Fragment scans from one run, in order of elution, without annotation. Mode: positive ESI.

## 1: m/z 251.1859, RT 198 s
77.0443 17
91.0573 17
109.0979 17
117.0658 14
133.1028 18
140.0704 16
141.0770 14
143.1105 14
147.0790 14
152.0810 14
163.1146 14
169.0644 16
175.1129 14
175.1524 26
180.0650 14
189.0758 15
190.0641 17
191.1028 28
191.1484 17
192.1118 14
196.1035 19
199.0998 21
200.0323 15
201.0883 14
209.0547 14
215.1453 23
221.0788 18
229.0729 27
231.0603 16
231.1389 20
231.1722 15
233.1160 23
235.1456 15
249.0856 31
249.1066 25
249.1459 100

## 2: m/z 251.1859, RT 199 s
93.0643 34
104.8801 34
107.0866 36
108.0869 36
121.0621 38
121.0992 48
122.0662 45
124.0513 47
138.0587 33
138.8518 34
141.0959 34
150.0625 34
159.1246 41
160.9961 40
161.1299 36
171.0585 41
175.0683 34
175.1128 40
188.0711 43
191.1458 71
193.1180 53
195.0942 100
198.0632 36
201.0968 59
211.0586 78
215.1823 34
220.0778 40
228.1020 45
231.1451 52
232.0589 41
234.1201 41
235.0398 43
235.1381 34
247.0816 34
249.1104 40
249.1409 60

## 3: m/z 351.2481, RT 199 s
95.0466 44
127.1127 30
128.0853 36
135.0405 39
135.1191 34
137.0978 39
138.0610 34
146.1017 34
171.1183 33
179.0048 30
183.1035 30
185.1135 36
186.0940 31
193.9988 36
199.0718 33
211.0633 30
251.0385 36
252.1329 31
254.0276 31
270.0447 33
280.1788 34
291.1624 34
294.1371 33
297.1010 37
297.1542 37
300.1281 43
307.0359 30
312.8431 34
313.1351 34
314.1986 30
327.6837 33
332.2273 30
333.1970 59
335.2021 30
349.1577 59
349.1961 100

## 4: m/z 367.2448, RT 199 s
91.0555 8
112.0965 8
128.0605 7
131.0819 6
136.0498 8
143.0892 7
149.0582 6
156.0272 8
164.0709 8
167.0360 6
180.0011 7
191.1100 6
198.1051 6
207.1363 8
219.1143 7
222.1178 12
233.0808 7
249.1467 12
250.1666 7
251.1249 42
252.1316 13
252.1613 7
263.2073 7
265.1437 7
267.1640 7
270.1264 7
280.0956 9
284.0695 7
291.1596 10
293.1379 8
309.1647 26
310.1773 8
313.1281 7
349.1960 18
365.1354 100
365.1924 43

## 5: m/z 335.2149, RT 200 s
106.0359 94
137.0617 32
147.0767 32
149.0580 31
149.0971 34
150.0619 68
154.1009 42
167.0077 32
173.0536 35
177.0919 34
181.0029 38
190.0861 32
193.1219 49
196.9706 32
197.1194 37
201.0968 40
209.1095 32
213.1252 32
215.1036 35
221.0756 31
231.0877 35
234.1079 43
235.1130 48
241.0493 35
264.1243 34
269.0425 32
273.9008 40
277.0955 40
283.1822 31
288.1964 31
309.0565 31
309.2033 31
310.1761 32
313.0530 32
316.0834 32
333.1647 100

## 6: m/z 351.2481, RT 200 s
109.0670 71
123.0788 35
123.1207 32
125.0921 35
138.0610 36
155.1071 33
169.1162 36
176.1169 32
184.0974 33
189.1689 36
191.0661 36
204.0740 35
205.1197 33
220.0867 33
222.1178 41
235.0923 54
237.1601 39
245.1383 33
246.0700 41
248.1298 43
249.1016 33
253.1790 35
262.2019 36
265.0460 35
265.1464 49
291.1971 39
293.1978 35
296.0874 41
299.1821 33
301.0968 33
324.0335 38
327.1703 33
333.2035 86
334.2074 48
349.1606 100
349.2021 72

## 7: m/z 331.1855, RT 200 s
94.0394 9
105.0349 10
119.0491 12
121.0982 9
122.0352 9
123.1163 9
131.0615 8
137.0931 19
141.0713 8
149.0598 100
151.0774 10
155.1071 9
157.0795 8
159.1396 8
164.9865 9
167.0763 15
169.1033 9
171.0970 9
171.1261 9
181.1233 22
189.0876 14
199.1195 8
204.0939 14
210.1142 8
213.1115 24
223.1354 8
226.0795 9
227.1195 10
255.0990 11
277.1766 16
281.1082 9
285.1122 9
286.1141 14
287.1263 35
293.2137 8
313.0401 9

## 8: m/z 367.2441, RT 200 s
107.0537 5
109.0399 5
119.0469 6
138.0587 6
151.0701 6
151.1117 5
152.0125 5
167.0668 6
173.0667 6
181.0510 7
183.0981 5
187.7958 6
211.0923 6
219.0878 5
223.0879 6
223.1324 5
234.1292 8
251.1272 23
252.1360 6
260.0780 6
265.1367 6
278.0993 8
287.0498 6
291.1642 6
292.1218 5
309.1712 23
310.1805 6
313.1824 9
315.2215 6
325.2336 7
341.0629 6
347.1849 10
357.2721 7
364.7029 6
365.1369 100
365.1930 43

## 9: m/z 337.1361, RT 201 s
106.0378 12
119.0534 16
125.0587 12
130.1004 13
139.0744 12
147.1093 15
149.0558 12
153.0660 13
155.0403 14
159.1120 12
163.0657 13
181.0484 13
185.1053 13
186.9140 15
193.1163 13
205.0921 15
205.9872 13
209.1152 12
223.0701 15
226.1602 15
244.1214 15
260.1454 13
272.0186 14
279.1175 15
284.1064 14
287.1644 15
288.2335 16
293.0571 13
297.1216 14
307.1892 13
309.1579 16
317.1767 15
318.1761 16
319.1877 22
335.1073 14
335.1825 100

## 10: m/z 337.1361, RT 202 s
107.0434 9
123.0060 10
141.0865 14
147.0791 9
147.1249 9
153.0536 9
156.1066 10
158.1179 10
160.8775 10
178.1094 10
181.0496 11
181.1286 10
190.1437 10
192.0760 9
192.0953 9
193.1550 10
201.1231 10
215.1283 10
221.1219 13
221.1528 9
223.1413 9
247.1034 9
248.1078 11
248.1391 12
249.1235 11
253.1346 9
271.1174 9
293.8983 10
295.1024 9
303.1605 9
307.1613 10
312.1190 10
319.1663 9
320.1683 9
334.1362 9
335.1816 100

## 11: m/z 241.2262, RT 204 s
92.0581 18
111.1175 20
111.9827 18
123.1180 32
124.1176 18
128.0807 18
129.0524 30
139.1142 19
141.0911 20
141.1289 18
143.1105 22
149.0897 22
154.1255 19
159.0292 19
163.0751 100
163.1121 19
164.0837 19
179.0366 26
181.1258 19
182.9877 20
186.1102 26
191.1347 20
193.0803 18
195.1108 25
201.1130 20
203.1472 21
207.1365 39
219.0553 22
223.1293 20
225.0342 21
225.1460 54
226.1152 23
228.1019 41
229.0969 24
232.1666 22
239.1236 46

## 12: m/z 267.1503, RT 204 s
93.0681 27
106.0377 26
106.0643 26
109.0626 26
109.1021 28
115.0522 42
116.0526 31
120.0295 33
121.0635 43
133.0630 47
145.0988 34
149.0678 33
151.0383 28
151.0734 40
152.0856 27
155.0624 27
165.0524 53
165.0887 100
166.0970 62
179.1054 37
180.0772 47
186.0125 28
191.1072 44
193.0868 49
194.0926 39
207.0329 29
207.1322 34
210.0838 43
212.9741 29
215.0451 34
221.1202 28
224.1016 30
229.1210 31
249.1119 40
251.1632 28
265.1383 56

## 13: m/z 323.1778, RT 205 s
105.0396 40
123.0082 39
124.0690 37
124.9920 39
151.1092 66
165.0554 39
166.9948 42
167.1105 42
183.0981 39
185.0133 40
189.0732 42
202.0674 39
205.1254 65
209.1353 37
221.1125 39
222.0792 40
225.0765 39
225.1536 39
229.0929 39
229.1181 39
230.0896 44
233.0959 37
234.0863 52
238.0979 40
239.1453 39
241.0401 40
262.1407 37
285.0669 100
285.2839 39
288.1625 39
289.2278 37
290.0964 39
290.1235 39
295.2019 47
303.0750 60
321.1701 97

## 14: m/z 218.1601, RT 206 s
101.0587 8
105.0329 7
111.0437 13
129.0545 35
135.0822 4
183.1009 13
196.0787 4
201.1124 100
202.1152 25

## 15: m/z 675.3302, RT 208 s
137.0585 12
151.0394 100
152.0440 10
169.0487 11
175.0784 4
181.0506 6
295.0827 6
313.0924 76
314.0960 14
327.1562 7
345.1710 5
365.1386 6

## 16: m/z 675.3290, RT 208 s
107.0475 4
137.0581 11
151.0390 100
152.0424 8
161.0592 4
163.0762 4
169.0503 17
241.0616 4
295.0862 6
313.0916 90
314.0963 19
315.0871 6
327.1601 16
328.1625 5
337.1027 5
343.1481 4
345.1684 9
347.1747 4
351.1781 4
365.1359 17
369.1738 4
415.2298 5

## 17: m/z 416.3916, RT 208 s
111.0778 48
120.0883 52
121.1015 44
123.0126 48
123.0434 48
123.0787 70
127.0836 50
133.0974 44
135.0798 100
153.9997 46
168.0732 48
183.1411 66
185.0106 46
193.1218 46
214.0783 50
225.1147 44
228.1181 48
235.0929 54
259.0945 44
267.1867 44
276.0505 54
313.1667 50
330.0996 44
334.1326 46
334.6707 52
349.1928 44
356.1042 56
362.2501 44
363.2263 50
365.2307 66
381.1855 46
382.2543 48
383.2307 48
399.1003 54
401.2181 48
414.3708 50

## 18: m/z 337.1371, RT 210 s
100.0459 12
103.0755 10
109.0605 10
131.1501 13
149.0547 9
157.0993 9
159.1144 10
167.0672 9
175.1076 9
184.0660 9
186.0613 12
191.0769 11
199.1362 9
207.1015 21
208.0698 10
208.0927 12
210.0967 9
214.1422 10
217.8181 10
221.0374 10
223.1044 11
227.1059 13
229.0939 10
236.1658 10
243.1002 11
265.1332 9
273.1772 11
275.0668 9
300.1726 10
303.1598 12
305.1656 10
317.1729 10
321.1264 10
321.1977 14
322.1855 10
335.1835 100

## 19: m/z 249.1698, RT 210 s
91.0555 50
99.0441 63
113.0584 50
125.0920 55
147.0791 50
167.1087 53
169.0076 63
173.0588 53
184.0949 58
187.1479 50
197.0626 50
198.0883 63
208.1359 55
211.0668 53
212.1133 55
212.1393 55
215.0919 63
216.0874 95
218.0912 63
228.0929 71
229.0338 58
229.0754 100
232.0808 34
232.1407 58
233.0868 58
245.2286 58
247.0955 68
247.1325 47

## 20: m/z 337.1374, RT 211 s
128.0627 17
135.0105 14
141.0807 19
143.1058 15
147.0767 16
151.1116 19
155.1046 15
177.0882 16
179.0686 15
184.0544 15
189.0732 28
192.1201 16
192.1421 17
198.8390 16
200.0886 18
201.0883 16
203.0668 15
204.1507 17
209.1554 18
210.1055 19
211.1356 15
216.1196 17
221.1717 15
225.0253 14
233.1080 15
251.1298 15
263.1395 15
265.1754 19
274.1246 15
293.1830 16
299.1247 19
312.1366 17
320.2043 15
321.2227 15
335.0964 16
335.1819 100

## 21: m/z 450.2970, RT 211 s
90.1149 27
111.0434 34
115.0374 26
123.0743 26
125.0982 40
133.0676 25
137.0985 28
170.0924 29
210.0989 26
225.1118 34
230.1395 26
237.1201 30
237.1570 47
249.1465 100
251.1237 25
277.1036 28
278.1589 25
285.0757 25
286.1140 29
293.1353 28
297.1421 25
306.1376 27
309.2102 25
331.0468 38
331.1951 34
347.1985 27
358.6601 25
363.1718 29
399.1860 42
407.1516 31
433.2479 38
434.2638 29
447.2498 27
447.8921 30
448.1962 25
448.2615 56

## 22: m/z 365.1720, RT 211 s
99.0956 22
105.0308 19
105.0719 21
108.0579 19
119.0187 21
139.0486 21
141.0936 21
151.0505 22
155.0699 21
156.0967 19
163.0740 21
167.0077 19
169.1006 20
177.1183 21
178.0723 23
180.0197 19
186.1319 20
189.1060 25
193.0859 22
195.1003 39
204.0882 20
207.0999 25
208.0814 20
219.0848 21
251.1203 45
265.1690 23
277.1616 20
281.1581 20
319.1485 23
321.1265 22
346.2378 30
349.2173 23
362.2123 21
363.1440 20
363.1765 100
363.2084 43

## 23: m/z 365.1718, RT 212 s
107.0558 37
109.0959 31
111.0087 33
125.0009 28
139.1096 29
145.1013 46
149.0995 32
151.0506 32
181.1260 29
187.1089 32
191.1018 31
195.0968 95
209.0606 35
211.1039 35
212.0989 33
216.1839 33
234.1867 32
235.1039 29
243.1017 50
250.0755 29
253.0841 31
257.1172 32
268.0683 31
273.1216 32
278.1225 29
285.1799 29
289.0904 32
294.2121 51
300.2349 36
305.1887 33
307.1536 33
311.1917 31
327.2389 45
363.1429 53
363.1747 62
363.2139 100

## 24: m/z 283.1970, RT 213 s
107.0490 100
108.0511 9
133.0641 11
147.0801 8
189.1271 26
281.1512 4

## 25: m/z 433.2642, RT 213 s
107.0486 31
131.0486 23
132.0544 5
133.0618 4
147.0794 11
173.0576 4
173.0960 5
187.1118 13
188.1108 5
203.0697 7
213.1199 4
233.0794 8
239.0888 5
244.1059 5
245.1389 5
283.1721 5
305.1539 4
307.1690 100
308.1736 19
319.1696 5
349.1788 22
350.1811 8
361.1780 19
362.1840 9
379.1903 8

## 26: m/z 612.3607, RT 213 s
97.0307 6
103.0574 6
107.0494 41
108.0527 7
115.0410 14
116.0437 7
133.0495 17
147.0809 14
150.0772 24
151.0370 7
157.0247 6
171.0767 13
181.0477 8
189.1310 8
201.0132 6
223.0562 12
259.0787 9
283.1686 100
284.1750 33
284.2096 11
295.1003 27
295.1336 14
296.1037 10
301.1803 13
307.1684 46
308.1696 16
331.1647 8
349.1805 15
357.1406 8
362.1843 8
365.1340 6
373.1727 6
379.1975 13
409.1935 9
463.0150 6
580.0494 7

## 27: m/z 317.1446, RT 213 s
97.0322 9
98.9749 12
105.0347 38
105.0736 7
107.0503 13
110.8579 8
112.9887 7
131.0728 7
134.0258 7
134.0811 8
139.1049 7
149.0595 100
150.0644 14
158.9981 10
165.0912 7
167.0283 9
185.0394 9
195.1053 8
203.1292 9
219.0172 12
223.0611 8
231.0079 11
238.1195 8
251.0889 14
253.1442 10
259.0945 8
273.0328 8
281.1788 10
285.2202 7
294.0689 9
297.1377 7
297.2035 9
306.1447 8
309.0421 7
315.2022 14
315.2674 8

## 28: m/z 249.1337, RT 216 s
107.0558 54
109.1043 64
111.0779 64
121.1003 62
123.0789 100
123.1186 62
129.0638 59
135.0797 62
144.0280 72
144.0471 59
145.1014 54
147.1130 59
153.0180 56
156.1465 56
159.1186 64
160.9937 69
163.1106 62
175.1079 54
179.0449 64
185.0243 54
188.0740 59
189.0843 54
193.0723 56
196.1317 59
197.0963 56
204.0762 67
205.1265 54
207.0990 56
213.0992 56
215.1404 62
215.1679 69
217.0861 62
228.0992 72
239.0594 67
247.0742 90
247.1273 100

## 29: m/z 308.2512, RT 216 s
91.0556 38
103.0494 40
121.0688 43
122.0598 65
123.0458 42
125.0966 58
132.0422 42
133.1012 38
134.0743 37
136.0779 57
137.0936 37
149.0583 40
155.0676 40
155.1246 38
163.1174 37
179.1114 42
179.1356 37
183.0983 63
192.1376 58
193.1621 45
195.0444 42
195.0999 50
205.0866 37
207.0704 37
218.1189 48
229.0732 53
235.1284 47
256.1205 40
262.1795 62
283.0486 37
290.0561 38
290.1488 47
290.2100 100
301.0798 37
302.1468 47
306.1396 43

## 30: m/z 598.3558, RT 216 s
97.1008 13
117.0359 16
125.0003 53
177.1106 29
184.0727 100
186.0769 19
191.0744 14
196.1762 15
209.0924 16
220.2078 14
225.1031 13
231.0667 19
237.0500 14
282.1494 16
283.1155 14
297.0978 14
304.1200 14
339.1931 14
351.0460 14
357.1413 16
368.7201 15
391.2127 14
397.1301 14
411.2646 14
417.1484 14
429.1279 14
432.1077 14
438.0001 21
445.1229 20
466.2598 22
480.2785 14
497.3077 16
577.3618 14
579.2266 15
580.3708 14
582.6867 16

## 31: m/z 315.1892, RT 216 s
99.0719 4
103.0535 4
105.0338 14
105.0690 11
106.0384 4
107.0492 93
108.0531 8
109.0607 5
115.0570 8
116.1085 5
117.0595 5
121.0657 4
127.1151 5
133.0652 78
134.0688 9
141.0937 5
149.0598 100
150.0650 13
152.0665 5
153.0710 4
153.0956 4
167.0875 5
181.0592 4
191.1071 7
193.1237 6
211.0738 10
247.1068 4
249.0939 4
249.1866 4
253.0906 7
277.1184 7
278.1283 6
282.1795 4
284.1435 5
295.0451 5
297.1446 8

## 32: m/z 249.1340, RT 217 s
91.0524 68
97.0988 62
105.0695 70
106.0501 54
107.0496 54
110.0680 70
111.0820 51
119.0860 59
121.0687 62
122.1079 62
126.0680 73
140.1505 59
141.0724 68
149.1311 70
151.1068 57
159.1171 54
161.0956 100
163.0639 68
163.1070 54
167.1003 54
175.0683 68
186.1022 54
189.0459 59
191.1086 59
195.0637 57
199.0943 65
205.1206 59
206.0843 70
207.0717 54
208.1360 65
209.0865 54
215.0366 70
227.0103 84
227.8709 73
230.0974 59
231.0514 54

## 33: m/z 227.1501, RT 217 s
78.0459 5
99.0429 9
103.0514 5
107.0949 5
108.0524 8
119.0851 10
126.1037 6
135.1157 29
136.1171 15
145.0997 11
147.1154 6
149.0603 28
151.0555 5
152.1155 8
163.0233 5
163.1116 100
163.9385 5
164.1121 15
167.1003 5
170.1210 5
173.0960 6
174.0700 5
177.0681 5
181.1215 27
182.1244 11
184.0869 5
201.1025 5
207.1389 9
208.1202 7
209.1172 59
209.1525 5
210.1176 8
211.0461 5
211.0938 5
216.0846 5
220.7863 5

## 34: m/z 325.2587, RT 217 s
91.0547 9
97.0655 8
99.0481 9
117.0745 8
121.0993 9
127.0791 8
139.1096 8
141.0889 8
143.0750 8
149.0971 8
153.0955 8
155.1050 8
156.9948 8
163.0665 10
165.0907 8
167.1491 8
171.1105 9
176.0220 9
189.1252 14
216.1138 8
229.2205 9
233.1638 100
234.1705 15
235.1044 12
249.1483 9
251.0543 11
251.1142 10
265.0551 8
272.1662 9
289.1796 8
291.1953 11
300.0661 10
307.1908 8
316.2214 10
323.1144 12
323.1875 25

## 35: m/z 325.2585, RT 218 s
91.0533 15
105.0687 8
119.0851 12
121.1037 7
125.0629 7
131.0820 7
131.1002 8
149.0947 7
151.1190 8
152.0640 7
153.0921 9
159.0820 7
162.0600 7
167.0730 8
171.0924 6
173.0981 6
174.0569 8
195.1498 7
199.1420 7
200.1196 7
205.1116 7
215.1357 7
221.1558 7
233.1639 100
234.1674 25
259.1746 7
265.1756 7
271.1621 7
274.1597 8
282.0992 7
285.2695 8
294.0246 7
301.1520 9
309.2523 8
310.8418 8
323.1920 10

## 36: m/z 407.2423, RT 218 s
105.0695 58
107.0517 63
107.0805 42
110.0700 43
118.0468 38
141.0747 37
159.1146 42
165.0906 53
181.0591 42
181.1249 45
184.1085 37
185.0969 40
207.0936 38
208.0126 37
211.1299 40
221.1647 38
227.1273 62
233.0899 47
236.0682 38
281.1949 37
286.0435 42
293.1218 42
294.1405 47
299.1059 38
305.1575 45
328.2023 37
343.2108 42
345.1905 50
351.2470 37
360.2738 48
373.1793 42
374.1930 60
386.1635 40
389.2817 45
405.1842 100
405.2312 88

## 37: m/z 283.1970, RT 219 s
91.0555 4
107.0496 100
108.0533 10
133.0649 10
140.0399 4
147.0818 6
189.1273 26
190.1318 7

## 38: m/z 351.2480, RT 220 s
95.0486 12
105.0696 18
117.0057 11
125.0966 10
133.0838 11
143.0822 11
143.0988 11
147.1178 13
155.1097 11
181.0859 15
191.1431 11
192.0789 12
195.1054 23
205.1179 24
206.0644 14
207.0989 14
233.1143 13
249.0829 18
249.1516 11
257.1684 14
292.1661 11
293.9599 13
297.0738 11
299.1060 12
313.0614 14
315.1087 13
319.1168 11
331.2009 11
333.1668 12
334.1365 18
335.1966 11
336.1836 12
340.6740 13
349.1151 11
349.1619 29
349.1975 100

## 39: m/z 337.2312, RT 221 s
111.0443 43
113.0606 26
121.0294 27
121.1016 25
133.1021 28
149.0996 32
155.1047 35
161.1375 25
163.0731 26
178.0780 28
189.1225 28
194.0958 30
200.0888 31
217.0795 26
219.0909 51
226.1035 31
231.0727 26
235.1222 32
239.1424 33
241.1452 35
245.1789 30
253.1095 33
254.1259 31
257.2608 31
273.2013 32
277.1751 32
289.0342 28
295.1509 36
299.2057 27
303.1515 46
316.7167 27
319.2220 35
321.1624 26
323.0108 26
335.1446 51
335.1778 100

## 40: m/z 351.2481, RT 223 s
95.0854 12
105.0328 6
105.0675 12
109.0658 6
109.1001 6
116.0570 6
120.0862 7
133.1000 7
135.0729 6
139.0747 6
143.0845 6
147.1187 6
148.0453 6
159.0143 6
183.0981 9
195.1147 6
196.1009 6
205.1605 6
207.1360 6
211.1344 6
226.0526 6
252.0919 6
263.0880 6
280.1755 7
287.0494 6
294.2053 6
298.0546 6
303.1913 6
315.1926 6
317.2106 9
321.0056 6
331.0686 6
333.1667 7
333.2042 11
349.1576 24
349.1983 100

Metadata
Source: Homo sapiens
Mass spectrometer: maXis
Study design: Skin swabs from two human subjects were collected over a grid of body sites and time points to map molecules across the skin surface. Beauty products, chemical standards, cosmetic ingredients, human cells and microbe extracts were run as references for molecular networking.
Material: skin swab
Study: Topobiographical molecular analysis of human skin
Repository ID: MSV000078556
